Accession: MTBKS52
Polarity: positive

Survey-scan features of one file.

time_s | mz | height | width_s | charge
266 | 1464.293 | 4.4e1 | 4 | -
266 | 657.167 | 3.2e1 | 3 | -
266 | 804.101 | 2.3e1 | 3 | -
267 | 339.069 | 2.7e1 | 6 | -
268 | 209.086 | 2.2e1 | 5 | -
268 | 566.142 | 1.7e1 | 4 | -
269 | 736.744 | 8.5e1 | 4 | 3
269 | 130.964 | 4.6e1 | 2 | -
269 | 581.190 | 2.7e1 | 4 | -
269 | 186.956 | 2.4e1 | 5 | -
269 | 737.754 | 3.7e1 | 4 | -
269 | 110.018 | 1.6e1 | 4 | -
270 | 611.165 | 5.9e1 | 21 | 1
270 | 594.148 | 1.8e1 | 3 | -
270 | 738.088 | 1.6e1 | 5 | -
270 | 515.235 | 3.0e1 | 3 | -
270 | 523.179 | 1.9e1 | 3 | -
272 | 332.218 | 6.8e1 | 3 | -
272 | 597.174 | 5.1e1 | 5 | -
272 | 358.309 | 1.9e1 | 3 | -
272 | 201.126 | 1.8e1 | 4 | -
272 | 682.149 | 4.2e1 | 4 | -
272 | 716.159 | 2.1e1 | 4 | -
273 | 186.956 | 3.0e1 | 10 | -
274 | 496.211 | 6.8e1 | 5 | -
274 | 415.096 | 3.6e1 | 4 | -
274 | 455.092 | 2.6e1 | 2 | -
274 | 497.223 | 2.3e1 | 3 | -
275 | 610.191 | 3.5e1 | 4 | -
275 | 143.119 | 2.5e1 | 3 | -
275 | 112.018 | 1.8e1 | 3 | -
276 | 788.213 | 8.1e1 | 4 | -
276 | 580.160 | 2.0e1 | 5 | -
276 | 141.958 | 4.5e1 | 9 | -
276 | 612.171 | 1.7e1 | 4 | -
277 | 130.968 | 6.2e1 | 21 | -
277 | 111.019 | 3.8e1 | 13 | -
278 | 356.228 | 6.8e1 | 3 | -
278 | 565.145 | 2.0e1 | 5 | -
278 | 163.131 | 8.3e1 | 5 | -
